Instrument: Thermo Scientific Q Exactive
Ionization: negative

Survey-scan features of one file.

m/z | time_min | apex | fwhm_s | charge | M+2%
238.877 | 6.57 | 1.4e5 | 33 | - | -
227.937 | 6.57 | 1.0e5 | 6 | - | -
105.019 | 6.57 | 5.1e4 | 24 | - | -
166.996 | 6.58 | 5.0e4 | 3 | - | -
184.025 | 6.59 | 5.2e4 | 5 | - | -
140.036 | 6.60 | 8.0e4 | 6 | - | -
96.046 | 6.60 | 5.7e4 | 5 | - | -
106.041 | 6.60 | 5.6e4 | 8 | - | -
144.030 | 6.60 | 4.0e4 | 15 | - | -
122.025 | 6.61 | 4.5e4 | 4 | - | -
229.108 | 6.61 | 3.8e4 | 34 | - | -
182.009 | 6.61 | 3.7e4 | 27 | - | -
133.063 | 6.64 | 2.3e5 | 9 | - | -
187.097 | 6.66 | 2.1e5 | 13 | - | -
157.051 | 6.66 | 9.6e4 | 176 | - | -
132.966 | 6.67 | 2.2e5 | 18 | - | -
123.946 | 6.68 | 1.3e5 | 11 | - | -
243.010 | 6.68 | 1.0e5 | 554 | - | -
201.077 | 6.69 | 9.2e4 | 50 | - | -
171.848 | 6.69 | 4.1e4 | 70 | - | -
217.992 | 6.70 | 3.6e4 | 15 | - | -
86.025 | 6.71 | 9.0e4 | 12 | - | -
83.001 | 6.71 | 5.5e4 | 8 | - | -
288.120 | 6.71 | 3.9e4 | 11 | - | -
135.019 | 6.72 | 2.4e5 | 16 | - | -
348.087 | 6.72 | 9.9e4 | 5 | - | -
243.083 | 6.72 | 8.1e4 | 15 | - | -
178.815 | 6.72 | 7.3e4 | 59 | - | -
187.109 | 6.72 | 4.8e4 | 8 | - | -
159.011 | 6.72 | 4.1e4 | 14 | - | -
253.009 | 6.72 | 3.8e4 | 19 | - | -
173.082 | 6.73 | 1.0e5 | 40 | - | -
254.034 | 6.73 | 3.9e4 | 5 | - | -
279.035 | 6.73 | 3.8e4 | 14 | - | -
236.988 | 6.75 | 5.0e4 | 10 | - | -
318.121 | 6.75 | 5.0e4 | 11 | - | -
83.050 | 6.75 | 4.8e4 | 4 | - | -
134.866 | 6.76 | 3.3e5 | 11 | - | -
122.033 | 6.76 | 1.9e5 | 141 | - | -
72.993 | 6.76 | 9.7e4 | 23 | - | -
227.794 | 6.76 | 5.2e4 | 34 | - | -
187.109 | 6.76 | 4.2e4 | 4 | - | -
123.858 | 6.77 | 1.4e5 | 9 | - | -
187.061 | 6.77 | 1.1e5 | 45 | - | -
231.023 | 6.77 | 5.4e4 | 9 | - | -
145.989 | 6.77 | 3.8e4 | 7 | - | -
171.006 | 6.77 | 3.3e4 | 18 | - | -
214.833 | 6.78 | 3.1e5 | 64 | - | -
205.072 | 6.78 | 1.5e5 | 42 | - | -
398.120 | 6.78 | 1.1e5 | 14 | - | -
143.035 | 6.78 | 4.6e4 | 105 | - | -
312.172 | 6.78 | 3.3e4 | 113 | - | -
196.073 | 6.78 | 3.1e4 | 6 | - | -
133.064 | 6.79 | 2.7e5 | 12 | - | -
140.962 | 6.79 | 1.7e5 | 5 | - | -
173.045 | 6.79 | 1.2e5 | 177 | - | -
152.919 | 6.79 | 9.2e4 | 49 | - | -
189.077 | 6.79 | 6.6e4 | 37 | - | -
124.899 | 6.79 | 4.3e4 | 78 | - | -
146.102 | 6.79 | 4.0e4 | 12 | - | -
123.946 | 6.80 | 1.5e5 | 7 | - | -
125.945 | 6.80 | 1.1e5 | 15 | - | -
211.134 | 6.80 | 3.2e4 | 183 | - | -
216.830 | 6.82 | 9.2e4 | 64 | - | -
256.091 | 6.82 | 8.3e4 | 20 | - | -
219.087 | 6.82 | 7.6e4 | 37 | - | -
237.084 | 6.82 | 7.5e4 | 10 | - | -
187.109 | 6.83 | 6.1e4 | 3 | - | -
140.964 | 6.84 | 3.4e5 | 5 | - | -
182.922 | 6.84 | 3.4e4 | 7 | - | -
123.858 | 6.85 | 1.3e5 | 14 | - | -
125.855 | 6.85 | 1.0e5 | 12 | - | -
175.092 | 6.85 | 6.5e4 | 17 | - | -
83.001 | 6.85 | 5.1e4 | 10 | - | -
148.991 | 6.85 | 4.6e4 | 6 | - | -
87.045 | 6.86 | 9.6e4 | 85 | - | -
150.921 | 6.88 | 1.6e5 | 56 | - | -
186.088 | 6.89 | 3.2e4 | 13 | - | -
273.053 | 6.90 | 1.5e5 | 7 | - | -
123.947 | 6.90 | 1.3e5 | 5 | - | -
125.946 | 6.90 | 9.9e4 | 5 | - | -
187.109 | 6.90 | 6.5e4 | 5 | - | -
272.089 | 6.90 | 5.2e4 | 12 | - | -
217.072 | 6.90 | 4.8e4 | 27 | - | -
355.056 | 6.90 | 3.2e4 | 6 | - | -
207.081 | 6.91 | 9.6e4 | 8 | - | -
182.922 | 6.94 | 4.0e4 | 4 | - | -
187.109 | 6.95 | 5.4e4 | 4 | - | -
159.030 | 6.98 | 3.6e4 | 57 | - | -
158.072 | 7.00 | 3.2e4 | 91 | - | -
182.922 | 7.00 | 3.8e4 | 21 | - | -
152.002 | 7.01 | 3.4e4 | 15 | - | -
125.945 | 7.02 | 8.5e4 | 5 | - | -
133.064 | 7.02 | 7.8e4 | 5 | - | -
320.092 | 7.04 | 2.9e5 | 11 | 1 | -
123.946 | 7.04 | 7.6e4 | 5 | - | -
196.073 | 7.04 | 3.3e4 | 48 | - | -
104.021 | 7.05 | 2.3e5 | 107 | - | -
394.135 | 7.05 | 3.3e4 | 10 | - | -
165.038 | 7.06 | 1.2e5 | 100 | - | -
122.025 | 7.06 | 1.1e5 | 7 | - | -
347.103 | 7.07 | 2.5e5 | 11 | 1 | -
296.052 | 7.07 | 1.3e5 | 13 | - | -
144.067 | 7.07 | 9.6e4 | 9 | - | -
378.055 | 7.07 | 3.7e4 | 14 | - | -
341.109 | 7.08 | 2.6e5 | 19 | - | -
170.046 | 7.08 | 4.2e4 | 9 | - | -
117.060 | 7.10 | 5.7e4 | 4 | - | -
483.133 | 7.10 | 5.3e4 | 18 | - | -
134.866 | 7.12 | 2.5e5 | 28 | - | -
404.105 | 7.14 | 6.7e4 | 20 | - | -
83.001 | 7.14 | 4.7e4 | 7 | - | -
123.859 | 7.15 | 9.2e4 | 7 | - | -
132.966 | 7.17 | 7.3e4 | 4 | - | -
99.009 | 7.18 | 2.2e5 | 8 | - | -
122.025 | 7.18 | 1.4e5 | 33 | - | -
125.855 | 7.18 | 7.2e4 | 6 | - | -
180.059 | 7.18 | 6.8e4 | 17 | - | -
123.947 | 7.19 | 1.1e5 | 5 | - | -
228.932 | 7.19 | 3.4e4 | 28 | - | -
193.035 | 7.21 | 2.6e5 | 13 | - | -
116.979 | 7.21 | 1.3e5 | 7 | - | -
242.052 | 7.21 | 4.6e4 | 17 | - | -
206.942 | 7.21 | 3.6e4 | 129 | - | -
129.019 | 7.22 | 3.0e5 | 51 | 1 | -
166.014 | 7.22 | 2.9e5 | 35 | - | -
212.093 | 7.22 | 1.2e5 | 7 | - | -
181.135 | 7.22 | 4.4e4 | 123 | - | -
123.858 | 7.24 | 1.0e5 | 6 | - | -
162.960 | 7.25 | 3.6e4 | 35 | - | -
123.946 | 7.27 | 1.1e5 | 7 | - | -
125.945 | 7.27 | 8.6e4 | 10 | - | -
784.150 | 7.27 | 3.5e4 | 10 | - | -
141.035 | 7.29 | 3.3e4 | 9 | - | -
125.855 | 7.33 | 9.2e4 | 16 | - | -
169.850 | 7.34 | 1.2e5 | 73 | - | -
123.858 | 7.34 | 1.2e5 | 17 | - | -
141.070 | 7.35 | 1.3e5 | 2 | - | -
167.852 | 7.35 | 8.7e4 | 71 | - | -
125.946 | 7.38 | 8.8e4 | 10 | - | -
141.070 | 7.39 | 3.5e5 | 4 | - | -
206.058 | 7.39 | 5.4e4 | 8 | - | -
123.989 | 7.39 | 4.9e4 | 81 | - | -
140.962 | 7.40 | 1.4e5 | 5 | - | -
140.963 | 7.41 | 3.6e5 | 4 | - | -
290.023 | 7.42 | 4.4e4 | 21 | - | -
182.009 | 7.42 | 3.5e4 | 14 | - | -
132.965 | 7.43 | 2.0e5 | 10 | - | -
413.124 | 7.43 | 5.7e4 | 10 | - | -
332.034 | 7.44 | 4.9e4 | 20 | - | -
146.103 | 7.45 | 1.0e5 | 7 | - | -
288.120 | 7.45 | 8.6e4 | 9 | - | -
144.030 | 7.45 | 3.2e4 | 26 | - | -
140.963 | 7.46 | 3.5e5 | 18 | - | -
250.031 | 7.46 | 2.2e5 | 19 | 1 | -
231.023 | 7.46 | 1.6e5 | 10 | - | -
315.081 | 7.46 | 8.3e4 | 7 | - | -
359.045 | 7.46 | 5.6e4 | 9 | - | -
337.063 | 7.47 | 8.2e4 | 7 | - | -
147.043 | 7.47 | 4.8e4 | 9 | - | -
228.049 | 7.48 | 1.8e5 | 15 | - | -
105.961 | 7.49 | 5.1e4 | 127 | - | -
156.998 | 7.50 | 6.2e4 | 130 | - | -
133.063 | 7.51 | 2.1e5 | 5 | - | -
497.093 | 7.51 | 7.2e4 | 10 | - | -
519.075 | 7.51 | 5.3e4 | 14 | - | -
475.111 | 7.51 | 4.3e4 | 13 | - | -
333.156 | 7.52 | 3.1e4 | 138 | - | -
83.050 | 7.55 | 4.3e4 | 9 | - | -
98.056 | 7.55 | 4.0e4 | 3 | - | -
98.056 | 7.56 | 4.3e4 | 18 | - | -
132.997 | 7.56 | 3.6e4 | 7 | - | -
430.390 | 7.56 | 3.2e4 | 98 | - | -
173.057 | 7.57 | 6.2e4 | 8 | - | -
132.992 | 7.57 | 3.7e4 | 20 | - | -
308.081 | 7.58 | 1.2e5 | 13 | - | -
635.142 | 7.58 | 7.1e4 | 12 | - | -
657.124 | 7.58 | 5.5e4 | 12 | - | -
679.106 | 7.58 | 5.2e4 | 14 | - | -
115.043 | 7.58 | 4.9e4 | 9 | - | -
330.054 | 7.58 | 4.4e4 | 14 | - | -
135.021 | 7.58 | 3.6e4 | 13 | - | -
279.035 | 7.59 | 1.3e5 | 11 | - | -
304.061 | 7.59 | 9.2e4 | 15 | - | -
613.160 | 7.59 | 6.3e4 | 11 | - | -
344.032 | 7.59 | 4.9e4 | 21 | - | -
71.014 | 7.60 | 3.4e5 | 8 | - | -
321.087 | 7.60 | 1.5e5 | 22 | - | -
272.089 | 7.61 | 2.4e5 | 15 | - | -
72.993 | 7.61 | 1.8e5 | 17 | - | -
159.011 | 7.61 | 1.4e5 | 11 | - | -
236.988 | 7.61 | 1.2e5 | 12 | - | -
307.076 | 7.61 | 8.4e4 | 16 | - | -
307.074 | 7.61 | 8.0e4 | 12 | - | -
224.068 | 7.61 | 4.4e4 | 14 | - | -
158.014 | 7.61 | 4.4e4 | 9 | - | -
353.149 | 7.61 | 3.7e4 | 18 | - | -
203.018 | 7.63 | 3.5e4 | 8 | - | -
329.062 | 7.64 | 1.0e5 | 18 | - | -
217.992 | 7.64 | 6.3e4 | 12 | - | -
288.066 | 7.64 | 4.1e4 | 14 | - | -
410.062 | 7.65 | 8.9e4 | 17 | 1 | -
372.022 | 7.65 | 5.8e4 | 19 | - | -
413.170 | 7.65 | 3.8e4 | 26 | - | -
275.022 | 7.65 | 3.7e4 | 8 | - | -
235.992 | 7.65 | 3.3e4 | 12 | - | -
278.038 | 7.65 | 3.3e4 | 11 | - | -
350.040 | 7.66 | 1.8e5 | 21 | 1 | -
100.004 | 7.66 | 9.2e4 | 36 | - | -
432.043 | 7.66 | 6.5e4 | 20 | - | -
403.555 | 7.66 | 5.7e4 | 10 | - | -
306.041 | 7.66 | 4.8e4 | 13 | - | -
125.950 | 7.66 | 3.9e4 | 20 | - | -
254.078 | 7.66 | 3.5e4 | 17 | - | -
79.957 | 7.67 | 1.5e5 | 30 | - | -
111.947 | 7.67 | 5.8e4 | 20 | - | -
132.998 | 7.67 | 3.8e4 | 12 | - | -
306.250 | 7.68 | 7.0e4 | 7 | - | -
141.071 | 7.70 | 3.3e5 | 7 | - | -
123.947 | 7.70 | 7.2e4 | 8 | - | -
140.964 | 7.71 | 3.4e5 | 6 | - | -
305.907 | 7.71 | 6.0e4 | 10 | - | -
410.563 | 7.71 | 4.6e4 | 9 | - | -
83.001 | 7.71 | 4.5e4 | 7 | - | -
95.952 | 7.72 | 1.0e5 | 33 | - | -
88.040 | 7.73 | 1.6e5 | 31 | - | -
132.868 | 7.73 | 1.6e5 | 5 | - | -
247.971 | 7.74 | 6.4e4 | 19 | - | -
125.946 | 7.76 | 5.5e4 | 7 | - | -
141.070 | 7.82 | 3.4e5 | 4 | - | -
236.015 | 7.82 | 4.0e4 | 17 | - | -
132.966 | 7.84 | 2.1e5 | 4 | - | -
133.064 | 7.84 | 1.8e5 | 7 | - | -
123.859 | 7.84 | 7.4e4 | 9 | - | -
140.963 | 7.85 | 3.4e5 | 6 | 1 | -
142.051 | 7.90 | 4.2e4 | 42 | - | -
140.964 | 7.92 | 3.4e5 | 2 | - | -
182.043 | 7.92 | 3.3e4 | 14 | - | -
125.946 | 7.93 | 6.1e4 | 8 | - | -
83.001 | 7.93 | 4.2e4 | 8 | - | -
141.070 | 7.94 | 3.3e5 | 6 | - | -
160.061 | 7.94 | 3.2e5 | 13 | 1 | -
133.034 | 7.94 | 3.2e4 | 19 | - | -
176.984 | 7.97 | 3.4e4 | 85 | - | -
112.041 | 7.99 | 9.7e4 | 166 | - | -
140.963 | 8.03 | 3.3e5 | 8 | - | -
186.104 | 8.03 | 1.6e5 | 406 | - | -
394.135 | 8.03 | 3.4e4 | 7 | - | -
141.070 | 8.07 | 3.4e5 | 6 | - | -
204.971 | 8.07 | 1.4e5 | 88 | - | -
123.946 | 8.08 | 9.3e4 | 6 | - | -
141.071 | 8.09 | 3.2e5 | 5 | - | -
132.966 | 8.09 | 6.4e4 | 12 | - | -
159.869 | 8.11 | 6.0e4 | 42 | - | -
140.963 | 8.12 | 3.5e5 | 5 | - | -
162.960 | 8.12 | 6.4e4 | 56 | - | -
227.794 | 8.12 | 3.2e4 | 27 | - | -
157.871 | 8.13 | 9.2e4 | 47 | - | -
133.064 | 8.13 | 6.9e4 | 10 | - | -
270.942 | 8.14 | 6.4e4 | 41 | - | -
246.981 | 8.17 | 1.6e5 | 88 | - | -
286.974 | 8.17 | 6.2e4 | 57 | - | -
263.012 | 8.17 | 5.7e4 | 72 | - | -
228.932 | 8.17 | 5.5e4 | 33 | - | -
328.984 | 8.17 | 4.4e4 | 83 | - | -
101.981 | 8.17 | 3.4e4 | 65 | - | -
310.935 | 8.17 | 3.3e4 | 40 | - | -
302.534 | 8.20 | 8.8e4 | 8 | - | -
628.056 | 8.20 | 3.4e4 | 9 | - | -
606.074 | 8.21 | 1.9e5 | 9 | 1 | -
242.176 | 8.21 | 8.2e4 | 141 | - | -
216.830 | 8.21 | 7.2e4 | 56 | - | -
157.872 | 8.22 | 1.4e5 | 54 | - | -
219.563 | 8.22 | 5.5e4 | 5 | - | -
175.036 | 8.22 | 4.3e4 | 5 | - | -
185.155 | 8.22 | 3.4e4 | 73 | - | -
171.848 | 8.22 | 3.4e4 | 62 | - | -
172.961 | 8.22 | 3.3e4 | 50 | - | -
291.145 | 8.24 | 5.3e4 | 65 | - | -
382.550 | 8.25 | 3.3e5 | 7 | 2 | -
275.114 | 8.25 | 3.1e4 | 59 | - | -
83.050 | 8.26 | 5.5e4 | 17 | - | -
179.038 | 8.27 | 2.2e5 | 7 | - | -
413.124 | 8.27 | 8.5e4 | 5 | - | -
403.556 | 8.28 | 1.3e5 | 7 | 2 | -
123.858 | 8.28 | 1.1e5 | 10 | - | -
169.850 | 8.28 | 1.1e5 | 68 | - | -
125.854 | 8.28 | 8.4e4 | 12 | - | -
206.058 | 8.28 | 7.9e4 | 5 | - | -
83.001 | 8.28 | 6.2e4 | 14 | - | -
243.027 | 8.28 | 3.8e4 | 13 | - | -
317.161 | 8.28 | 3.8e4 | 24 | - | -
283.029 | 8.28 | 3.6e4 | 55 | - | -
304.115 | 8.31 | 9.3e4 | 8 | - | -
352.946 | 8.31 | 3.3e4 | 27 | - | -
212.835 | 8.32 | 2.5e5 | 58 | - | -
143.991 | 8.32 | 1.5e5 | 87 | - | -
84.028 | 8.32 | 1.3e5 | 562 | - | -
123.946 | 8.32 | 1.1e5 | 6 | - | -
125.945 | 8.32 | 8.5e4 | 19 | - | -
223.798 | 8.33 | 2.9e5 | 47 | - | -
221.800 | 8.33 | 2.7e5 | 47 | - | -
83.049 | 8.33 | 5.8e4 | 19 | - | -
245.103 | 8.33 | 5.5e4 | 170 | - | -
228.799 | 8.33 | 3.7e4 | 47 | - | -
121.072 | 8.33 | 3.1e4 | 42 | - | -
140.964 | 8.34 | 3.3e5 | 4 | - | -
134.866 | 8.34 | 2.6e5 | 63 | - | -
225.796 | 8.34 | 1.5e5 | 47 | - | -
335.065 | 8.34 | 7.9e4 | 8 | - | -
132.966 | 8.34 | 4.2e4 | 3 | - | -
178.815 | 8.34 | 4.0e4 | 47 | - | -
173.956 | 8.35 | 3.1e5 | 65 | - | -
202.029 | 8.35 | 3.9e4 | 53 | - | -
136.863 | 8.36 | 2.6e5 | 47 | - | -
224.803 | 8.36 | 2.5e5 | 50 | - | -
226.802 | 8.36 | 1.2e5 | 48 | - | -
217.108 | 8.36 | 5.0e4 | 60 | - | -
227.794 | 8.36 | 3.5e4 | 31 | - | -
214.833 | 8.37 | 2.4e5 | 60 | - | -
123.858 | 8.37 | 1.1e5 | 5 | - | -
247.843 | 8.37 | 8.1e4 | 38 | - | -
83.001 | 8.37 | 5.7e4 | 17 | - | -
122.061 | 8.37 | 3.6e4 | 47 | - | -
120.987 | 8.37 | 3.2e4 | 35 | - | -
180.924 | 8.38 | 1.6e5 | 48 | - | -
245.845 | 8.38 | 9.7e4 | 38 | - | -
156.912 | 8.38 | 3.3e4 | 27 | - | -
249.841 | 8.38 | 3.1e4 | 33 | - | -
178.963 | 8.39 | 1.3e5 | 7 | - | -
98.964 | 8.39 | 5.1e4 | 5 | - | -
97.960 | 8.39 | 4.1e4 | 7 | - | -
322.941 | 8.39 | 3.2e4 | 10 | - | -
200.945 | 8.40 | 2.2e5 | 7 | - | -
124.906 | 8.40 | 1.0e5 | 73 | - | -
282.948 | 8.40 | 9.4e4 | 8 | - | -
136.862 | 8.40 | 8.3e4 | 44 | - | -
118.942 | 8.40 | 7.4e4 | 7 | - | -
216.909 | 8.40 | 7.0e4 | 5 | - | -
260.873 | 8.40 | 5.4e4 | 5 | - | -
182.922 | 8.40 | 5.2e4 | 22 | - | -
156.998 | 8.40 | 4.5e4 | 4 | - | -
238.891 | 8.40 | 4.3e4 | 5 | - | -
194.928 | 8.40 | 3.7e4 | 5 | - | -
98.956 | 8.41 | 2.5e5 | 7 | - | -
138.860 | 8.42 | 4.0e4 | 47 | - | -
132.966 | 8.42 | 3.1e4 | 14 | - | -
189.052 | 8.43 | 4.0e4 | 8 | - | -
215.838 | 8.47 | 3.7e5 | 78 | - | -
110.985 | 8.47 | 2.7e5 | 10 | - | -
78.959 | 8.48 | 2.1e5 | 14 | - | -
122.033 | 8.48 | 1.8e5 | 6 | - | -
613.140 | 8.48 | 4.2e4 | 8 | - | -
141.071 | 8.49 | 3.6e5 | 4 | - | -
154.062 | 8.49 | 2.7e5 | 70 | - | -
238.877 | 8.49 | 7.6e4 | 49 | - | -
270.003 | 8.50 | 1.5e5 | 52 | - | -
156.999 | 8.50 | 5.4e4 | 8 | - | -
217.836 | 8.52 | 1.5e5 | 77 | - | -
125.855 | 8.53 | 8.1e4 | 14 | - | -
124.899 | 8.53 | 3.8e4 | 33 | - | -
124.984 | 8.53 | 3.4e4 | 105 | - | -
122.033 | 8.54 | 1.8e5 | 10 | - | -
151.026 | 8.54 | 5.7e4 | 46 | - | -
140.964 | 8.55 | 3.5e5 | 4 | - | -
179.038 | 8.56 | 2.2e5 | 22 | - | -
428.059 | 8.56 | 3.4e4 | 11 | - | -
83.050 | 8.58 | 3.5e4 | 11 | - | -
383.554 | 8.58 | 3.1e4 | 7 | - | -
766.108 | 8.60 | 5.0e4 | 7 | - | -
219.563 | 8.61 | 7.2e4 | 5 | - | -
393.541 | 8.61 | 5.2e4 | 7 | - | -
302.534 | 8.62 | 1.2e5 | 6 | - | -
123.858 | 8.62 | 9.4e4 | 14 | - | -
628.056 | 8.62 | 6.2e4 | 6 | - | -
156.999 | 8.62 | 5.5e4 | 7 | - | -
383.548 | 8.62 | 3.9e4 | 7 | - | -
140.964 | 8.63 | 3.2e5 | 5 | - | -
175.025 | 8.63 | 6.4e4 | 8 | - | -
271.999 | 8.64 | 5.5e4 | 47 | - | -
123.947 | 8.65 | 9.9e4 | 8 | - | -
236.879 | 8.65 | 8.8e4 | 48 | - | -
125.945 | 8.65 | 7.5e4 | 12 | - | -
171.006 | 8.66 | 2.4e5 | 8 | - | -
92.025 | 8.66 | 4.8e4 | 78 | - | -
141.071 | 8.70 | 3.3e5 | 2 | - | -
333.059 | 8.70 | 3.3e5 | 7 | 1 | -
159.887 | 8.70 | 3.4e4 | 36 | - | -
140.963 | 8.72 | 3.2e5 | 4 | - | -
540.054 | 8.72 | 2.0e5 | 9 | - | -
141.070 | 8.72 | 2.0e5 | 4 | - | -
217.072 | 8.72 | 7.2e4 | 8 | - | -
122.033 | 8.74 | 1.8e5 | 85 | - | -
744.105 | 8.74 | 6.2e4 | 8 | 1 | -
141.071 | 8.75 | 2.8e5 | 5 | - | -
218.006 | 8.75 | 1.6e5 | 51 | - | -
105.955 | 8.75 | 1.5e5 | 52 | - | -
123.947 | 8.75 | 7.2e4 | 4 | - | -
125.946 | 8.75 | 5.6e4 | 4 | - | -
684.084 | 8.75 | 4.7e4 | 8 | - | -
